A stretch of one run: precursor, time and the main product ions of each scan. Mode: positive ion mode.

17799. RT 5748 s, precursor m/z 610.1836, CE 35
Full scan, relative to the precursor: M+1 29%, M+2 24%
mz  RA
355.1226  100
356.1305  26
267.0838  15
281.1494  10
371.0532  6
221.1481  4

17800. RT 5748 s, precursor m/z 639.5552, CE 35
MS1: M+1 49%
mz  RA
621.5621  100
389.3676  83
620.7455  51
406.7413  45
387.1890  40
611.6264  30
371.4447  18
579.4901  15
369.4303  15
407.4178  12
409.2553  12
551.2386  11
606.8701  10
603.6884  9
513.2581  9
561.5027  9
553.3383  8
581.7609  8
427.5225  7
595.4173  7
566.2336  6
593.4769  6
451.3259  6
395.4368  6
249.1454  6
507.3293  6
232.9762  6
368.7227  6

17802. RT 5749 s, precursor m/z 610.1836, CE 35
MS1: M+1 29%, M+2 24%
mz  RA
355.2556  100
356.1672  89
357.1119  54
267.0248  19
268.0798  12
593.5633  10
269.1064  9
281.0882  9
221.0871  8
282.1952  6
549.4045  6
372.0760  6
594.5885  5
284.9363  5
578.1475  5

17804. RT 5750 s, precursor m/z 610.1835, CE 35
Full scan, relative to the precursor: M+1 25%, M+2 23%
mz  RA
355.1661  100
267.1187  18
281.1496  9
221.1198  5
549.3882  4
370.9918  4

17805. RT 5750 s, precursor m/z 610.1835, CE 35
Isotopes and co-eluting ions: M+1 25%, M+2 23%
mz  RA
355.1139  100
356.2059  30
267.1150  15
281.1341  9
371.0073  6
221.0528  6

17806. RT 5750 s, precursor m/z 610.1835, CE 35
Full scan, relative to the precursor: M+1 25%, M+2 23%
mz  RA
356.1018  100
355.1256  91
357.1735  54
267.0444  18
268.0309  12
593.4677  11
281.1248  10
269.1272  7
282.0996  7
221.1602  7
284.9526  6
549.4564  5
579.2302  4
594.5311  4

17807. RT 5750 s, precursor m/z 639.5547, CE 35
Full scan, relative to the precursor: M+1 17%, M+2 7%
mz  RA
621.5551  100
389.4178  56
407.0865  36
620.7269  30
371.3057  23
611.6464  23
387.3776  20
388.7345  17
595.4236  14
513.4022  12
622.4104  12
205.0541  10
409.3818  9
579.4278  9
553.0482  8
553.6500  7
406.2278  7
535.1839  6
218.9166  6
391.0751  6
419.3704  6
385.4174  6
565.4630  6
449.2791  5
467.4719  5
593.4472  5
575.5870  5
603.4705  5

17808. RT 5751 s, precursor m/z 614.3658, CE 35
mz  RA
357.1159  100
595.5209  81
358.2000  72
359.2149  65
356.2540  41
596.4128  40
355.4320  27
597.3823  26
550.4549  25
567.5619  19
553.6285  18
267.0787  16
572.4109  15
582.4233  15
373.3091  14
268.9917  12
270.1904  12
551.2364  12
293.2839  11
223.0440  11
545.6085  11
509.5281  11
268.0450  10
570.4742  9
455.1882  9
569.6129  9
579.6840  8
281.1195  8

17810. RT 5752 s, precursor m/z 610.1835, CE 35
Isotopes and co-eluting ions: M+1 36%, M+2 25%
mz  RA
355.0950  100
267.0569  19
281.1649  8
371.0493  6
221.0500  5
591.4356  4
285.0108  4

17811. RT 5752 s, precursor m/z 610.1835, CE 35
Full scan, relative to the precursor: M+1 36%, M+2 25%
mz  RA
355.1169  100
356.1276  26
267.0273  18
281.1036  9
221.0868  6
371.0249  4

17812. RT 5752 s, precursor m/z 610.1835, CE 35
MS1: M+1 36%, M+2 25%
mz  RA
356.1191  100
355.1774  96
357.2012  48
266.9689  21
268.0194  13
281.2192  11
593.4570  8
221.0543  8
269.0876  7
282.1613  7
372.0429  6
549.3936  6
370.9658  5
594.5661  5
284.9033  4

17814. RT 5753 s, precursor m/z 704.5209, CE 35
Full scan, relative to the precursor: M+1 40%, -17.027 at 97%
mz  RA
685.7912  100
686.6189  97
645.6869  35
687.5561  28
563.8604  28
676.9314  28
644.4449  27
668.8178  25
492.6968  24
572.6895  23
480.5056  20
615.5112  19
619.8841  18
355.1332  18
660.6161  18
570.0622  16
672.2368  16
590.6808  16
384.1362  15
538.5396  15
503.4763  14
343.3732  14
616.4544  14
340.9705  13
640.9500  13
650.7531  13
447.3850  13
659.5115  12

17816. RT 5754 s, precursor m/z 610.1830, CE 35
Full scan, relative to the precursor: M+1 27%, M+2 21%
mz  RA
355.1007  100
267.0376  20
281.1686  9
221.1610  5
371.1286  5

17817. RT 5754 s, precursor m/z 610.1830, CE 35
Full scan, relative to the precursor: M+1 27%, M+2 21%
mz  RA
355.0983  100
356.1485  29
267.0254  15
281.0903  9
370.9760  6
221.1455  6

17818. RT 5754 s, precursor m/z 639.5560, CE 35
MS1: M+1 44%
mz  RA
621.6975  100
389.2645  71
407.0067  41
387.2001  38
620.8361  31
371.4401  15
611.5861  14
369.2684  13
607.4016  12
409.4111  11
603.4824  10
551.5579  10
579.4362  10
311.3530  9
449.2901  8
565.3527  8
593.4571  8
606.4800  7
204.9806  7
594.6974  7
553.6313  7
535.3832  7
596.9103  6
580.2897  6
249.2325  6
567.7246  6
272.2892  6
388.2627  5

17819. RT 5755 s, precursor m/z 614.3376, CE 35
mz  RA
357.0945  100
595.4427  76
358.0932  64
356.1607  61
596.5394  46
359.1187  39
354.9998  30
597.4279  26
269.1108  22
567.5866  18
581.3228  16
267.0736  16
283.0436  13
568.7186  12
577.3903  12
553.2740  12
270.0701  12
550.1837  10
284.1268  9
550.8058  9
565.5377  9
221.0233  9
569.4319  9
467.3660  9
311.2422  8
551.5541  8
268.1079  8
222.1742  8

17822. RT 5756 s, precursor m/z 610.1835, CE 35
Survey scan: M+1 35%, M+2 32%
mz  RA
355.1133  100
267.0554  19
281.1346  11
221.1253  6
371.0068  5

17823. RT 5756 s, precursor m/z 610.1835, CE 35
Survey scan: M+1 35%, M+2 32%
mz  RA
355.1346  100
356.1027  23
267.0221  17
281.1552  10
221.1707  5
370.9285  4

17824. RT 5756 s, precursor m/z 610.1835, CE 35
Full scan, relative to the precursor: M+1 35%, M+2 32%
mz  RA
356.1456  100
355.1011  82
357.1996  44
266.9863  19
281.1103  13
268.0447  10
269.0354  7
282.1055  7
221.0715  7
372.1760  7
593.4631  6
371.0493  5
549.5140  5
222.1890  4
594.6458  4

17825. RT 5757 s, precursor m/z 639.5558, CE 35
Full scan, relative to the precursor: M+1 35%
mz  RA
621.5565  100
389.2830  87
406.9922  39
620.7594  26
387.2402  25
371.3272  25
369.3536  13
607.5681  11
513.4526  9
409.3250  9
611.5667  8
204.9580  8
553.4419  8
375.3318  7
509.2255  6
551.3331  6
507.1974  6
191.0328  5
491.3849  5
603.4072  5
523.4274  5
514.7429  5
589.4140  5
622.4332  4
303.1422  4
219.1638  4
594.4718  4
581.5278  4

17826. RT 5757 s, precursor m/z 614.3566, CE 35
mz  RA
357.1743  100
596.3093  61
358.2224  60
595.3089  49
359.1658  46
356.2064  44
355.2747  31
597.3335  29
268.9421  21
567.4684  20
367.3466  18
270.2589  16
568.6307  15
550.3740  13
373.2480  13
554.6337  13
283.2096  12
569.5397  11
583.6928  11
552.6495  10
483.5016  10
549.7374  9
268.2101  9
577.9571  9
604.7667  9
582.3293  9
455.4559  8
509.4814  8

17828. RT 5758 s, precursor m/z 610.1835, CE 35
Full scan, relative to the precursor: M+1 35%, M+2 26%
mz  RA
355.1199  100
267.0201  18
281.2156  9
221.0396  5
370.9821  5

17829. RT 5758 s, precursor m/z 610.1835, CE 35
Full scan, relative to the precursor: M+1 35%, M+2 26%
mz  RA
355.1060  100
356.2007  26
267.0076  17
281.1495  9
221.0492  5
371.0485  5

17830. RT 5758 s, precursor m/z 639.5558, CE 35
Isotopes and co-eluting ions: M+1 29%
mz  RA
621.5198  100
389.2706  83
407.0030  51
620.7668  38
387.2279  33
611.6829  17
579.5963  15
553.5477  15
388.2538  14
467.4862  13
371.4349  12
405.9395  12
205.0809  12
565.3286  11
369.4023  10
471.1740  9
575.3526  8
607.6248  8
465.3466  8
331.1962  8
219.0991  8
593.5016  7
509.2651  6
345.3449  6
373.1466  6
449.4641  6
622.4964  6
393.2617  6

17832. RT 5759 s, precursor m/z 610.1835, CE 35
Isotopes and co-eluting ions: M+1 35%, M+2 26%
mz  RA
356.0823  100
355.0583  98
357.1037  53
267.0137  15
268.0088  13
281.1061  11
269.0274  8
593.4277  8
221.1037  7
282.2037  6
372.0962  6
594.5043  5
283.1849  5
250.7219  4

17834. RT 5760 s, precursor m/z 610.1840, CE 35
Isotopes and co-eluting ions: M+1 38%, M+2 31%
mz  RA
355.1096  100
267.0714  18
281.1199  9
221.0540  6
371.0070  5

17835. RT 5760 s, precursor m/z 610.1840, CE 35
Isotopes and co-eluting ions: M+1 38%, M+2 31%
mz  RA
355.1193  100
356.1469  24
267.0559  17
281.0934  9
221.1232  6
371.0596  5
268.0199  4

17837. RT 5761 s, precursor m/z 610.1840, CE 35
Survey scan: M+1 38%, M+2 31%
mz  RA
356.0981  100
355.1566  82
357.0643  55
267.0366  19
268.0486  11
281.1161  10
282.0993  9
593.4763  8
269.0757  8
221.1836  6
283.0666  4
594.4567  4

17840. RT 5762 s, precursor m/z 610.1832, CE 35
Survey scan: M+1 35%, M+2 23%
mz  RA
355.1610  100
267.0195  20
281.1237  9
221.1156  6
591.3810  5
371.0861  5

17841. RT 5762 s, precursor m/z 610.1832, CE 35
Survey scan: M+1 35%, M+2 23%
mz  RA
355.1257  100
356.1417  25
267.0404  13
281.1287  9
221.1399  5
371.0457  4

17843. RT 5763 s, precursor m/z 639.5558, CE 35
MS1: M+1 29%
mz  RA
621.3725  100
389.3563  57
406.8527  39
387.2986  30
611.6213  24
369.3766  14
371.3773  11
607.6149  9
579.6624  8
205.0371  8
581.5231  8
513.3501  7
406.0754  6
620.1443  6
565.8006  6
603.4636  6
419.4553  6
509.4336  4
580.6288  4

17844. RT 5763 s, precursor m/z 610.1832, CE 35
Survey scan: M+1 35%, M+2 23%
mz  RA
356.1566  100
355.1418  89
357.1093  45
267.0623  18
281.1125  13
268.0703  13
269.0522  9
282.0971  8
593.5114  8
221.0248  7
371.1001  6
372.0726  5
579.1930  4

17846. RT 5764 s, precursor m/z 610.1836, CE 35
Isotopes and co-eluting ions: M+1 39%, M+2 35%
mz  RA
355.0977  100
267.0512  18
281.1662  10
221.0429  5
284.9968  4

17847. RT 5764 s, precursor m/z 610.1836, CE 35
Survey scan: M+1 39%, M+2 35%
mz  RA
355.1033  100
356.2057  25
267.0682  16
281.1123  9
221.1174  6
371.0267  5

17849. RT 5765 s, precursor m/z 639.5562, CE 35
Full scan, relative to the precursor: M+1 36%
mz  RA
621.5551  100
389.3339  74
407.0092  56
387.1066  23
620.6701  21
371.3373  20
611.7398  17
553.4836  12
369.3705  12
391.2486  11
477.5216  10
611.0891  9
579.3841  9
476.5146  8
595.0349  8
467.4690  7
205.0756  7
622.6257  7
388.2346  7
603.5999  6
551.5611  5
575.3403  5
249.1792  5
373.4176  5
607.5746  5
602.4702  5
409.1429  5
425.0378  5

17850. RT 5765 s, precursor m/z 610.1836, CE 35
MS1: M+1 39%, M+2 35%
mz  RA
356.1434  100
355.1133  90
357.1955  53
267.0045  21
268.1176  11
281.0943  11
282.0973  8
221.1088  8
593.4892  7
269.0159  7
372.1222  5
371.0290  5
579.0375  5
594.4551  5
284.9512  4

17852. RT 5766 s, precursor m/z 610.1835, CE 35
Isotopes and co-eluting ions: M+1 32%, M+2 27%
mz  RA
355.2238  100
267.0219  17
281.1294  9
371.0318  5
221.0587  5

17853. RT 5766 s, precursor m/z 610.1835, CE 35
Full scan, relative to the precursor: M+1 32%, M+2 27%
mz  RA
355.1046  100
356.1175  27
267.0932  15
281.1255  10
221.0893  5
371.0529  5

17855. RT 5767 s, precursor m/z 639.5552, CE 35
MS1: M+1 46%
mz  RA
389.3342  100
621.6519  88
407.1000  58
620.9876  50
406.3809  23
611.5262  21
369.2312  19
371.3576  18
387.3351  18
388.3430  12
409.3818  12
565.2779  11
575.2380  11
386.4474  9
579.1873  9
249.2549  8
405.0123  8
595.4568  7
612.2148  7
603.6512  7
593.4670  7
581.6298  7
214.9494  6
607.5314  6
539.5182  6
411.3784  6
622.5566  5
606.7216  5

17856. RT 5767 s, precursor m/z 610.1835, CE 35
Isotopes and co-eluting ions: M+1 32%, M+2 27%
mz  RA
356.1292  100
355.1366  93
357.0576  54
266.9942  20
268.0471  12
281.1276  12
269.0820  9
593.4836  8
221.1568  8
282.1009  7
284.8839  6
371.0172  5
594.4995  5
222.1088  5
283.1373  4
372.1089  4

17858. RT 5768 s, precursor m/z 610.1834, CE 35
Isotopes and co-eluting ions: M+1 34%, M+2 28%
mz  RA
355.1163  100
267.1162  18
281.1822  9
221.1466  5

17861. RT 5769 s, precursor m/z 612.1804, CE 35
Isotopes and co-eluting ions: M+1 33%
mz  RA
356.1088  100
355.1028  82
357.0963  48
267.0370  16
268.0360  10
281.1315  10
269.0753  9
221.1423  7
282.2141  7
593.4778  6
371.0954  5
372.0894  5
594.4167  5
284.9819  4
283.1441  4

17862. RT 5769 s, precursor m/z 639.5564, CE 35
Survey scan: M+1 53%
mz  RA
621.5037  100
389.3635  98
406.8996  63
387.1198  41
611.5555  38
371.3510  36
620.5436  25
579.4256  20
369.2250  14
553.3467  10
565.4600  9
622.4053  9
476.3405  8
467.3345  8
607.6270  8
205.0432  8
355.3941  7
388.1784  7
444.4695  7
218.9644  7
373.2053  7
537.5439  7
581.6524  6
603.0760  6
409.2028  6
430.3242  6
311.3804  5
576.4791  5

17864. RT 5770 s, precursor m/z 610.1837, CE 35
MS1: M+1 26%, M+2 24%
mz  RA
355.1105  100
267.1038  18
281.1930  10
221.0602  6
371.1150  4
285.0265  4

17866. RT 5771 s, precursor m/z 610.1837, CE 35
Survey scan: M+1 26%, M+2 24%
mz  RA
355.1459  100
356.1987  25
267.0412  14
281.1017  9
221.0843  5
371.0363  4

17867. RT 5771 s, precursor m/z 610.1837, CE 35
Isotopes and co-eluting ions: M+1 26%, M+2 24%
mz  RA
356.1273  100
355.1426  95
357.2023  57
267.0370  21
268.0595  14
281.1742  11
268.9968  9
221.1120  8
282.1834  7
372.0303  7
284.9329  5
593.5134  5
370.9571  5

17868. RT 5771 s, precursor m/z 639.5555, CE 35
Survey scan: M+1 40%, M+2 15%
mz  RA
389.4681  100
621.6069  96
620.9843  67
407.1055  60
387.2161  35
406.4481  30
611.6185  24
371.4319  23
369.2519  16
388.7224  14
405.1733  13
607.2922  10
481.4503  10
359.3191  10
581.4628  8
602.4028  8
190.9718  7
393.2849  7
595.4122  7
205.0648  7
509.5965  7
219.0531  7
579.7119  7
311.3000  7
430.2455  7
603.4941  6
345.3168  6
372.8094  6

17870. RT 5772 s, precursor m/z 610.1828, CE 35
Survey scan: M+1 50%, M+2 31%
mz  RA
355.0762  100
267.0502  18
281.0806  9
221.1176  4
371.1345  4

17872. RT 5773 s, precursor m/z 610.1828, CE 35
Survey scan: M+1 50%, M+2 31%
mz  RA
355.1052  100
356.0958  29
267.0413  17
281.1683  10
221.0553  6
370.9941  4
268.1683  4

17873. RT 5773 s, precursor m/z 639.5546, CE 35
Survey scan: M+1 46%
mz  RA
621.5620  100
389.2725  90
407.0447  69
620.7070  51
387.4592  30
611.6321  27
371.3909  18
593.4288  17
406.0859  14
495.3638  11
622.4584  10
369.2966  9
373.1926  9
408.8536  9
467.4001  9
430.1063  9
606.7916  8
603.5102  8
204.9921  8
608.1816  7
509.3854  7
219.1401  7
579.5751  7
404.9541  6
539.6158  6
517.1562  6
465.4249  6
453.1806  6

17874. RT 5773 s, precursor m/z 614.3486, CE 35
mz  RA
357.1334  100
358.1138  53
359.1613  42
355.2451  38
595.6235  36
356.1857  35
596.5976  33
597.4278  25
267.1385  15
269.0973  14
283.1202  14
284.0881  13
285.1807  12
282.2442  12
569.4921  11
268.2137  11
483.3533  11
567.5788  10
564.2436  10
351.1678  9
579.6203  9
372.9231  9
221.1828  9
551.3587  8
335.2907  8
425.4198  8
423.3817  8
577.4124  8

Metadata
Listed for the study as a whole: Petroselinum crispum, blank sample
Instrument: LTQ-FT (Thermo Fisher Scientific)
Sample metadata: organism: Petroselinum crispum; treatment: cultivation shelf grown, 34S labeled; tissue: root; cultivar: Paramount
Data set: LC-MS analysis of parsley
